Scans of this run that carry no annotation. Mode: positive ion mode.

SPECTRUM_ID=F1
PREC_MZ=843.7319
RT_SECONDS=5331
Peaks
	184.0327[1000]
	185.0430[34]
	327.2716[32]
	559.5735[33]
	573.5030[40]
	599.8504[33]
	653.7665[51]
	673.4058[40]
	731.6835[41]
	733.5472[44]
	758.5122[53]
	759.8224[61]
	760.7354[32]
	769.9837[42]
	783.7100[153]
	784.7693[99]
	785.6304[198]
	797.8965[41]
	799.8686[31]
	801.7424[50]
	825.9461[460]
	826.6864[50]
//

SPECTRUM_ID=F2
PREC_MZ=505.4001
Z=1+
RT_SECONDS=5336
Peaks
	165.2122[117]
	225.0587[77]
	281.1531[69]
	319.7416[70]
	333.2577[86]
	365.3733[69]
	408.6600[100]
	417.3990[88]
	420.1948[73]
	421.1800[96]
	431.4380[123]
	443.5373[141]
	444.8441[100]
	445.4455[146]
	446.6597[126]
	447.4646[295]
	459.4757[158]
	461.4328[163]
	469.5104[88]
	487.4665[1000]
	488.5169[136]
	497.0737[246]
//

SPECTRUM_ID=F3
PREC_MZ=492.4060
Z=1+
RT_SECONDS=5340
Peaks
	121.0223[61]
	175.0259[50]
	236.1911[71]
	270.2355[258]
	334.2637[83]
	388.4433[56]
	405.3199[64]
	407.1140[114]
	410.3416[61]
	420.5118[70]
	430.1045[53]
	431.3148[67]
	432.3222[322]
	433.3302[84]
	434.3168[275]
	435.2813[127]
	447.3818[592]
	456.6732[51]
	457.5225[100]
	474.5327[1000]
	475.4629[631]
	483.3478[109]
//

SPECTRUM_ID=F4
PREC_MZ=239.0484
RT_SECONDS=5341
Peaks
	88.9826[37]
	123.1112[45]
	133.0575[164]
	137.1219[58]
	163.1942[40]
	169.1696[43]
	177.1266[88]
	179.0096[1000]
	181.0736[78]
	182.0982[37]
	195.1246[57]
	197.0378[249]
	203.2293[72]
	211.2456[50]
	221.1784[384]
	222.2368[77]
//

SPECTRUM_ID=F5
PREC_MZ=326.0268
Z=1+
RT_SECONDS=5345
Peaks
	223.9782[53]
	224.9790[345]
	266.0056[413]
	266.9895[1000]
//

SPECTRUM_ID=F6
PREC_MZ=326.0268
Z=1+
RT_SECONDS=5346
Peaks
	181.1010[58]
	193.1544[41]
	240.2126[31]
	265.1321[67]
	266.0327[1000]
	267.0280[343]
	268.1147[42]
	280.3233[30]
	284.2813[60]
	291.3632[43]
	307.3634[132]
	308.2404[212]
	309.3151[83]
//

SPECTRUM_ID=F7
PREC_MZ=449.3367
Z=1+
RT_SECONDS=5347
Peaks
	85.0532[208]
	86.1139[60]
	99.0988[79]
	141.1178[172]
	142.1060[356]
	143.1196[79]
	179.0195[88]
	265.2868[60]
	289.2818[265]
	290.1288[465]
	291.2323[477]
	309.3516[154]
	364.1078[166]
	367.1467[63]
	368.4195[66]
	389.3203[336]
	390.2313[73]
	391.1640[248]
	392.2324[99]
	413.4587[57]
	431.4047[1000]
	432.3525[226]
//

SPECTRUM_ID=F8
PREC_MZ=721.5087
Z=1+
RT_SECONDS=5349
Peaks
	184.0442[213]
	353.2718[95]
	373.2618[78]
	439.4184[93]
	477.3620[72]
	483.3638[117]
	580.5273[82]
	592.5115[84]
	595.3961[109]
	597.5837[134]
	624.5219[134]
	636.3161[105]
	640.0862[71]
	661.7892[284]
	662.6871[89]
	663.6592[98]
	678.5013[73]
	679.6345[85]
	685.6473[250]
	703.5648[1000]
	704.5287[443]
	705.7698[179]
//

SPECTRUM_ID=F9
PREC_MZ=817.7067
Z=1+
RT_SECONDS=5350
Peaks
	183.9866[1000]
	185.0620[295]
	270.7743[33]
	729.5900[45]
	757.6164[49]
	758.6492[55]
	759.6628[92]
	799.8383[342]
//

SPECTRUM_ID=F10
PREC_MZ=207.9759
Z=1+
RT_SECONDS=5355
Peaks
	125.0723[10]
	166.0869[24]
	190.1228[13]
	190.1570[13]
	207.9762[1000]
//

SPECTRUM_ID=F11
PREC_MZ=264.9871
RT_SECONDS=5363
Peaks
	221.9928[82]
	222.9769[1000]
	223.9782[676]
	224.9790[289]
	264.9869[496]
//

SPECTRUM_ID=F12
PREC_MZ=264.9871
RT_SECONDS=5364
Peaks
	81.1125[60]
	95.0079[54]
	109.0410[68]
	123.1164[85]
	132.1463[512]
	133.1324[651]
	149.0810[60]
	163.0879[55]
	164.9846[74]
	175.0960[65]
	177.1872[66]
	201.0706[49]
	205.1359[224]
	206.9814[123]
	219.2055[60]
	221.1019[48]
	221.9849[69]
	223.1148[121]
	237.1759[51]
	246.1240[105]
	247.1543[1000]
	248.0320[54]
//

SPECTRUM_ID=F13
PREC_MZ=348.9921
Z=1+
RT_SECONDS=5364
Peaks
	101.8913[399]
	288.9841[1000]
//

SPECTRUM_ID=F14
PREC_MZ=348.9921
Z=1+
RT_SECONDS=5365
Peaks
	109.0358[83]
	123.0238[123]
	187.1734[106]
	194.2339[61]
	195.2307[79]
	211.1735[53]
	225.0047[70]
	230.0944[143]
	235.2721[75]
	249.2691[68]
	265.2223[57]
	281.1807[153]
	286.1054[80]
	289.2184[576]
	291.2319[177]
	293.2632[117]
	303.1707[122]
	304.2285[136]
	306.0827[84]
	313.3626[127]
	331.2679[1000]
	332.3368[265]
//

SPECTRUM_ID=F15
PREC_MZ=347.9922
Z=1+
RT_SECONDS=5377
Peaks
	86.0501[192]
	121.1072[166]
	132.9759[165]
	169.0997[217]
	178.1610[221]
	179.1300[232]
	180.2001[250]
	205.1690[437]
	209.1143[329]
	210.1484[259]
	220.1782[393]
	250.2407[173]
	260.2982[166]
	263.1839[387]
	269.9934[169]
	285.2746[212]
	287.3122[181]
	307.0635[513]
	313.1786[345]
	330.3132[1000]
	331.4041[464]
	345.2416[271]
//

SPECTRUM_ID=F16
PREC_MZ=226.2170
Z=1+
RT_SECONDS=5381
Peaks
	72.0886[272]
	86.0618[430]
	100.1174[149]
	111.1054[47]
	123.9954[66]
	136.0882[96]
	140.1559[46]
	142.0448[94]
	154.2016[109]
	164.0187[68]
	166.0735[1000]
	167.1654[362]
	170.1067[54]
	180.2012[146]
	181.0229[328]
	182.0792[67]
	185.0037[150]
	190.1502[54]
	192.1620[45]
	198.2222[52]
	208.1783[615]
	209.1114[196]
//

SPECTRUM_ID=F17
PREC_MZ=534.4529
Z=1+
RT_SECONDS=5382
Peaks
	223.0807[70]
	237.1044[68]
	258.9413[66]
	333.1789[106]
	397.3412[66]
	401.2716[81]
	429.1794[97]
	439.3428[132]
	449.3912[127]
	449.9929[83]
	452.3431[200]
	472.5013[104]
	474.4841[123]
	475.2159[250]
	476.3964[291]
	477.3916[160]
	491.8649[172]
	504.6833[153]
	516.4598[1000]
	517.3566[841]
	518.4819[82]
	526.8784[148]
//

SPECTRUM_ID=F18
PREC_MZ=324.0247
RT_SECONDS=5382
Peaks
	222.9769[200]
	264.0033[453]
	264.9874[1000]
//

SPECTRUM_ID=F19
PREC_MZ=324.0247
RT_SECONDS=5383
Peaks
	137.1050[55]
	154.0295[69]
	179.0585[46]
	179.9852[108]
	209.0273[55]
	210.1582[61]
	239.2169[44]
	242.1404[50]
	249.2496[45]
	253.1365[55]
	261.2570[47]
	263.2695[109]
	264.0696[1000]
	265.0060[587]
	266.1800[223]
	268.0546[57]
	280.1940[65]
	281.1626[117]
	288.2183[49]
	305.2380[320]
	306.2466[628]
	307.1571[108]
//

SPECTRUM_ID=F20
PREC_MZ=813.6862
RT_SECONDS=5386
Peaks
	184.0038[1000]
	557.5697[35]
	689.8092[39]
	728.5378[47]
	729.4872[44]
	753.7060[78]
	754.7264[212]
	755.7579[138]
	795.0490[46]
	795.9285[248]
	796.8184[42]
//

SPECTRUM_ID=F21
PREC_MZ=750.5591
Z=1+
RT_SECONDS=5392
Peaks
	184.0614[477]
	185.0568[292]
	364.3011[249]
	387.4193[237]
	390.4020[594]
	479.3461[198]
	538.0979[199]
	596.3652[276]
	610.0146[308]
	626.7264[1000]
	627.7123[276]
	663.8525[313]
	665.3182[323]
	689.9258[153]
	690.7019[208]
	691.7016[245]
	692.6104[284]
	707.5874[188]
	715.1306[294]
	732.0048[228]
	732.6800[940]
	733.6075[454]
//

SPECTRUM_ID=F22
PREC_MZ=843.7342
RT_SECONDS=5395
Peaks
	183.9785[1000]
	185.0933[33]
	537.4946[36]
	587.6755[65]
	758.6461[50]
	783.6157[81]
	784.8281[174]
	785.8149[77]
	825.8998[472]
	827.0331[49]
//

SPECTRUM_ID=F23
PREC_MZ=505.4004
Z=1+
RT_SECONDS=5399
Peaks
	122.9463[53]
	251.0555[59]
	319.3365[62]
	333.2694[48]
	337.2821[45]
	347.9681[88]
	389.3424[55]
	399.3272[43]
	403.4929[55]
	417.3820[132]
	419.9924[79]
	428.4244[70]
	441.6789[69]
	445.2904[315]
	447.4200[233]
	455.5142[45]
	459.4631[136]
	463.2748[52]
	469.4145[102]
	487.4362[1000]
	488.3493[258]
	497.1211[166]
//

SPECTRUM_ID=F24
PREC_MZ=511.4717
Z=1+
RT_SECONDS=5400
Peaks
	283.1394[188]
	311.2727[551]
	313.2449[187]
	329.2622[347]
	369.2780[202]
	371.1907[214]
	383.1575[226]
	400.1813[391]
	405.3290[271]
	423.3299[171]
	426.2572[290]
	427.2725[385]
	429.4291[217]
	451.4086[672]
	453.3611[672]
	465.4346[178]
	493.4713[979]
	494.4117[1000]
	495.5334[569]
	499.6992[210]
	502.8984[994]
	503.6842[235]
//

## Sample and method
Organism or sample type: Homo sapiens
Acquired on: LTQ Orbitrap Velos
Study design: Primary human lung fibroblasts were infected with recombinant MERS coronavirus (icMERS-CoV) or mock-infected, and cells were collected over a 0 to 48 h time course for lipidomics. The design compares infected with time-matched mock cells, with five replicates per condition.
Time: 24 h
Method: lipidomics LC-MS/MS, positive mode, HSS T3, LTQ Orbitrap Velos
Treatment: mock infection (no virus)
Material: primary lung fibroblasts
Dataset: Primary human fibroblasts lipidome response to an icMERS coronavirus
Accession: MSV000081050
